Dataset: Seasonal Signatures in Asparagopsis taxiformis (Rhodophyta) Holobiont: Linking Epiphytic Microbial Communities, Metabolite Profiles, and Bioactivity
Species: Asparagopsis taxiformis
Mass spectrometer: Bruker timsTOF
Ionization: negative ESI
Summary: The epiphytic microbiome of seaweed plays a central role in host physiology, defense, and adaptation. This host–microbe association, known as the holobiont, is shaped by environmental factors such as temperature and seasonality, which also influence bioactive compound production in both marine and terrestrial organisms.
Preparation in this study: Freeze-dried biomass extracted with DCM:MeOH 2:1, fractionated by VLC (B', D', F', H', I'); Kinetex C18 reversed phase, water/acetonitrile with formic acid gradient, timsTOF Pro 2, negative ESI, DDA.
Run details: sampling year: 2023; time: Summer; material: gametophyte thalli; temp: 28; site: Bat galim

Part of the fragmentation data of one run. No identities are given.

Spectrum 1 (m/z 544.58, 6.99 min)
```text
126.91,100%
```

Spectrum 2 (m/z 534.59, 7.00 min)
```text
126.91,100%
```

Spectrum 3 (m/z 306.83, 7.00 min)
```text
126.90,100%
```

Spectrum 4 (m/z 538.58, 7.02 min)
```text
126.90,100%
```

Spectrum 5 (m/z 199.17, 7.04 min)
```text
199.17,100%
```

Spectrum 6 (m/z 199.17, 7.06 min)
```text
199.17,100%
```

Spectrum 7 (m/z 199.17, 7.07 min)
```text
199.17,100%
```

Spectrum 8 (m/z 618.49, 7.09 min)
```text
116.93,53%
126.91,100%
137.10,47%
218.83,55%
```

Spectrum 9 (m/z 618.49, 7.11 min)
```text
126.90,100%
```

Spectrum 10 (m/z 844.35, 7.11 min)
```text
126.90,32%
126.91,17%
140.87,12%
310.84,17%
346.76,36%
348.76,79%
350.75,100%
352.75,53%
372.67,21%
386.75,33%
388.75,94%
390.75,47%
391.75,14%
392.75,23%
440.68,18%
442.68,43%
492.59,61%
494.59,49%
496.59,30%
508.67,16%
510.65,17%
522.67,19%
586.87,14%
762.44,16%
```

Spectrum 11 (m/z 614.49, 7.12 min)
```text
126.91,100%
298.84,39%
```

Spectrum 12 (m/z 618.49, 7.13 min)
```text
126.91,100%
190.88,33%
214.84,32%
```

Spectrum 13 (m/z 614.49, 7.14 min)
```text
126.91,100%
300.84,47%
302.83,47%
```

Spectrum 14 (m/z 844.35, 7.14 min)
```text
126.90,15%
160.84,6%
180.82,6%
218.83,9%
346.76,13%
348.75,63%
350.75,36%
352.75,18%
372.67,16%
374.67,8%
386.75,17%
388.75,100%
390.75,54%
391.75,8%
392.75,14%
438.69,6%
440.68,7%
442.68,20%
444.67,12%
466.68,7%
470.67,8%
490.60,8%
492.59,17%
493.60,7%
494.59,11%
520.67,6%
522.66,10%
602.58,8%
680.51,9%
682.51,11%
764.43,7%
```

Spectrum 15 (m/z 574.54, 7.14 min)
```text
126.90,100%
```

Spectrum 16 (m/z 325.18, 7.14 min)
```text
325.18,100%
```

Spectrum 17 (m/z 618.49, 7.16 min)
```text
126.90,57%
192.88,100%
218.87,31%
250.75,39%
252.75,43%
320.82,30%
```

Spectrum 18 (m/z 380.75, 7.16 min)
```text
299.05,100%
```

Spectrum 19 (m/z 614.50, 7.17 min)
```text
126.90,100%
250.76,55%
```

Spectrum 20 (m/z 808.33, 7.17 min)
```text
126.90,40%
160.84,23%
248.76,23%
250.76,100%
252.75,75%
254.75,10%
397.74,12%
474.67,29%
475.67,9%
476.66,37%
478.66,32%
486.67,19%
488.66,14%
536.58,9%
538.58,18%
540.58,16%
542.58,12%
565.59,12%
567.58,53%
568.58,13%
569.58,65%
571.58,25%
646.50,29%
647.50,17%
648.50,45%
650.50,31%
728.41,12%
808.34,11%
```

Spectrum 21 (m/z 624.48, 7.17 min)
```text
126.91,100%
```

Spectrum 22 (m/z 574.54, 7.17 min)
```text
126.91,100%
```

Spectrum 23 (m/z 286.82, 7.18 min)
```text
287.22,100%
```

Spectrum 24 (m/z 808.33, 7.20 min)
```text
126.91,28%
158.84,11%
160.84,29%
248.76,28%
250.75,100%
252.75,96%
254.75,22%
396.75,10%
407.74,10%
474.67,18%
476.66,60%
477.67,11%
478.66,55%
488.66,22%
536.59,10%
538.57,11%
540.58,28%
565.59,14%
566.57,9%
567.58,41%
568.57,11%
569.58,42%
571.57,14%
646.50,40%
648.49,55%
650.50,18%
```

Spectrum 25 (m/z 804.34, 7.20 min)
```text
126.90,27%
160.84,21%
248.76,40%
250.76,100%
252.75,55%
395.75,14%
472.66,21%
474.67,36%
476.66,32%
486.66,14%
536.57,18%
538.58,25%
565.59,33%
566.58,16%
567.58,40%
644.50,22%
646.50,47%
648.49,31%
```

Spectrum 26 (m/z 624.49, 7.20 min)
```text
126.90,100%
```

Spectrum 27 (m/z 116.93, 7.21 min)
```text
116.93,100%
```

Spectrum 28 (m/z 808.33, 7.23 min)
```text
126.90,100%
160.84,32%
248.76,18%
250.75,44%
252.75,89%
474.67,28%
476.66,49%
477.67,16%
478.65,16%
567.58,63%
569.58,45%
646.50,38%
648.50,50%
650.50,44%
```

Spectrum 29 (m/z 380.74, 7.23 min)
```text
299.04,100%
```

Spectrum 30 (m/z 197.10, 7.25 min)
```text
182.07,100%
183.08,16%
197.10,21%
```
